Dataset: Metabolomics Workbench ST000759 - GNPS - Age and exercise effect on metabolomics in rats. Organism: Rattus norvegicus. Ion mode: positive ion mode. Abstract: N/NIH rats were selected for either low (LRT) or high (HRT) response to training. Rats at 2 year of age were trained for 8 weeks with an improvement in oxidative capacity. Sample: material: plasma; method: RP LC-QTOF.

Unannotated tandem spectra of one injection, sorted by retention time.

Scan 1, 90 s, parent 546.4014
{86.0965; 3 / 104.1072; 16 / 124.9992; 5 / 184.0730; 100 / 528.3441; 41 / 529.3740; 8}

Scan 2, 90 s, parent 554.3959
{184.0729; 17 / 478.3298; 8 / 496.3399; 100 / 554.3932; 13}

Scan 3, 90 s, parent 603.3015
{104.1070; 4 / 184.0712; 6 / 185.0795; 3 / 313.2732; 4 / 459.2472; 40 / 516.3162; 3 / 518.3212; 98 / 527.3361; 7 / 541.3145; 4 / 544.3211; 4 / 544.3432; 7 / 545.3466; 53 / 551.3177; 3 / 603.2991; 100}

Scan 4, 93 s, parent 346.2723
{98.9842; 30 / 119.0844; 3 / 139.0712; 2 / 154.0241; 4 / 174.9927; 18 / 176.9927; 4 / 180.0083; 2 / 194.0222; 3 / 196.0416; 2 / 214.0531; 14 / 215.1791; 2 / 242.0067; 6 / 250.9970; 5 / 252.9971; 13 / 258.0383; 3 / 284.0205; 14 / 285.9904; 8 / 302.0318; 12 / 311.1785; 3 / 329.0059; 63 / 329.2710; 5 / 346.2760; 100}

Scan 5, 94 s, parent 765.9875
{459.2498; 24 / 518.3224; 100 / 765.9863; 23}

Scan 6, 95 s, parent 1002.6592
{478.3293; 1 / 496.3390; 4 / 510.3536; 1 / 518.3214; 2 / 754.9885; 1 / 991.6732; 13 / 999.4719; 1 / 1002.6581; 100}

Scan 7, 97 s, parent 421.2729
{104.9937; 3 / 113.0003; 19 / 169.0270; 75 / 198.9586; 6 / 240.9774; 3 / 240.9935; 2 / 256.9643; 8 / 257.0016; 17 / 300.9901; 3 / 301.1704; 3 / 321.1426; 2 / 326.0430; 15 / 338.1891; 2 / 338.9705; 14 / 346.0222; 22 / 361.0410; 4 / 361.2095; 2 / 386.3426; 3 / 403.3217; 3 / 404.3038; 3 / 421.2708; 100}

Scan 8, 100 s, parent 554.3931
{184.0734; 12 / 478.3296; 8 / 496.3412; 100 / 554.3945; 14}

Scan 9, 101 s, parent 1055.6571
{475.2186; 1 / 501.2343; 1 / 518.3275; 1 / 534.2971; 10 / 544.3393; 1 / 560.3109; 12 / 1055.6464; 100}

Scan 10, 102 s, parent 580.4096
{184.0737; 12 / 504.3472; 6 / 522.3575; 100 / 580.4097; 17}

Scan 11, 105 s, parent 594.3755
{104.1069; 13 / 146.9811; 4 / 184.0732; 87 / 296.0567; 5 / 389.3016; 4 / 419.1832; 5 / 431.1905; 6 / 478.2639; 5 / 522.3582; 5 / 534.2803; 7 / 535.2807; 100}

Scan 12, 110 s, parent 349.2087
{59.0630; 1 / 127.0886; 1 / 149.0207; 1 / 176.9868; 2 / 226.8698; 1 / 240.0932; 1 / 244.8912; 1 / 254.9123; 2 / 265.1618; 1 / 290.1824; 1 / 296.9168; 3 / 307.1356; 1 / 307.1727; 1 / 307.2123; 1 / 314.2758; 1 / 314.9269; 4 / 331.2535; 1 / 331.9408; 1 / 331.9559; 1 / 332.2581; 2 / 332.2934; 2 / 349.2115; 100}

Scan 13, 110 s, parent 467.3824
{59.0634; 23 / 137.0295; 1 / 319.1904; 20 / 320.1935; 6 / 325.2044; 4 / 325.2216; 5 / 347.2061; 6 / 365.2097; 2 / 366.1666; 1 / 379.2041; 4 / 380.2201; 3 / 401.2026; 2 / 403.3561; 2 / 407.2284; 2 / 407.2433; 2 / 407.3011; 2 / 407.3352; 2 / 414.3500; 2 / 432.3493; 3 / 450.3589; 2 / 450.3956; 1 / 467.3834; 100}

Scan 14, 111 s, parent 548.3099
{86.0983; 5 / 104.1069; 28 / 124.9988; 4 / 162.9547; 3 / 184.0730; 100 / 489.2389; 65 / 530.3598; 38}

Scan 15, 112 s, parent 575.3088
{59.0625; 8 / 193.1617; 1 / 319.1974; 1 / 411.1249; 1 / 411.2973; 1 / 435.2544; 2 / 455.2809; 3 / 458.2941; 3 / 473.2687; 1 / 515.1312; 2 / 515.1543; 1 / 515.1854; 1 / 515.2824; 1 / 515.3000; 1 / 517.3703; 1 / 532.3359; 2 / 533.3513; 1 / 557.2735; 1 / 557.4473; 3 / 557.4692; 1 / 575.3137; 100}

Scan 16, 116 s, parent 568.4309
{184.0733; 13 / 492.3461; 7 / 510.3568; 100}

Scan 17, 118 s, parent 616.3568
{100.1115; 5 / 119.0836; 3 / 451.2160; 4 / 498.1500; 8 / 513.2118; 2 / 517.2589; 11 / 534.3353; 7 / 554.3256; 4 / 557.1669; 47 / 616.3627; 100}

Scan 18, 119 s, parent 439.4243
{88.1121; 65 / 89.0577; 3 / 133.0881; 2 / 239.1470; 9 / 240.1545; 4 / 266.2875; 3 / 267.2895; 10 / 284.2965; 3 / 285.2946; 6 / 318.9810; 2 / 319.1932; 67 / 327.2898; 4 / 352.3185; 8 / 379.1994; 3 / 379.2268; 8 / 379.2865; 10 / 421.2904; 10 / 422.3593; 5 / 437.8850; 2 / 439.4282; 100}

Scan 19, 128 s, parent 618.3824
{88.1125; 16 / 184.0735; 1 / 492.3508; 1 / 531.2793; 1 / 533.3290; 1 / 558.1790; 1 / 558.4457; 9 / 559.1515; 1 / 559.1753; 1 / 576.4567; 1 / 600.3766; 1 / 618.3760; 100}

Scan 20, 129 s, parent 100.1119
{55.0574; 100 / 83.0877; 85 / 100.1141; 90}

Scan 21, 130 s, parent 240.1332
{84.0854; 8 / 85.0403; 29 / 127.0859; 54 / 128.0910; 2 / 138.0653; 2 / 138.0730; 9 / 139.0530; 4 / 149.0237; 5 / 153.1096; 3 / 164.0806; 4 / 166.0608; 2 / 177.0582; 3 / 181.0954; 2 / 195.1119; 2 / 197.0964; 2 / 198.0837; 7 / 198.0964; 5 / 198.1163; 4 / 198.1321; 6 / 222.1678; 2 / 223.1218; 2 / 240.1362; 100}

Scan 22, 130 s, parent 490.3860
{100.1128; 36 / 310.1689; 100 / 311.1772; 14 / 313.2710; 4 / 370.1929; 25 / 370.2256; 25 / 391.2755; 6 / 430.1577; 5 / 430.2434; 7 / 430.2827; 15 / 455.3389; 7 / 473.1366; 7 / 490.3860; 57}

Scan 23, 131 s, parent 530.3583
{104.1080; 4 / 131.0072; 3 / 341.3052; 35 / 347.3140; 15 / 471.3060; 100 / 528.6877; 4}

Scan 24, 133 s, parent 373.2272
{59.0637; 8 / 95.0892; 5 / 98.9857; 5 / 134.1166; 4 / 245.2193; 6 / 246.2327; 27 / 263.2379; 8 / 264.2366; 20 / 284.2672; 19 / 290.1115; 6 / 295.1947; 100 / 313.1657; 15 / 315.1696; 8 / 328.0706; 4 / 332.1983; 13 / 338.2711; 23 / 338.2918; 7 / 355.1448; 7 / 355.2141; 13 / 355.3031; 4 / 356.1123; 11 / 356.2865; 39}

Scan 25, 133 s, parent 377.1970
{196.9185; 3 / 256.9647; 62 / 274.9807; 3 / 317.0267; 2 / 317.1869; 11 / 377.1982; 100}

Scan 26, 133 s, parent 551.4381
{184.0730; 9 / 185.0735; 3 / 295.1941; 100 / 313.2123; 5 / 491.2873; 7 / 533.4562; 4 / 551.4355; 76}

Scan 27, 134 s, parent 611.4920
{184.0728; 19 / 295.1949; 31 / 506.3629; 4 / 524.3683; 100 / 551.4315; 32}

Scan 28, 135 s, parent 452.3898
{89.0588; 3 / 100.1101; 5 / 101.1143; 4 / 102.1309; 3 / 133.0850; 6 / 177.1128; 3 / 195.1259; 4 / 239.1465; 55 / 280.3049; 3 / 296.1958; 9 / 347.2935; 3 / 353.3135; 4 / 353.3294; 5 / 392.1759; 43 / 393.1794; 3 / 417.3111; 5 / 417.3319; 4 / 435.2600; 3 / 435.3404; 10 / 435.3666; 19 / 435.3806; 12 / 452.3915; 100}

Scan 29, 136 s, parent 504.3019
{100.1108; 11 / 120.9662; 8 / 157.0860; 10 / 164.0060; 21 / 295.1922; 15 / 313.2838; 7 / 339.2836; 9 / 341.3081; 62 / 346.1570; 17 / 363.2944; 7 / 381.2987; 65 / 384.1944; 10 / 424.3684; 8 / 443.2663; 15 / 443.9850; 5 / 444.2661; 9 / 445.2498; 5 / 445.2822; 13 / 460.2338; 8 / 461.2636; 100 / 469.3540; 73}

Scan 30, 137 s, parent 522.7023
{86.0977; 5 / 104.1090; 13 / 124.9981; 3 / 125.0104; 4 / 132.1421; 9 / 149.1306; 5 / 166.0600; 5 / 184.0737; 100 / 504.3405; 49}
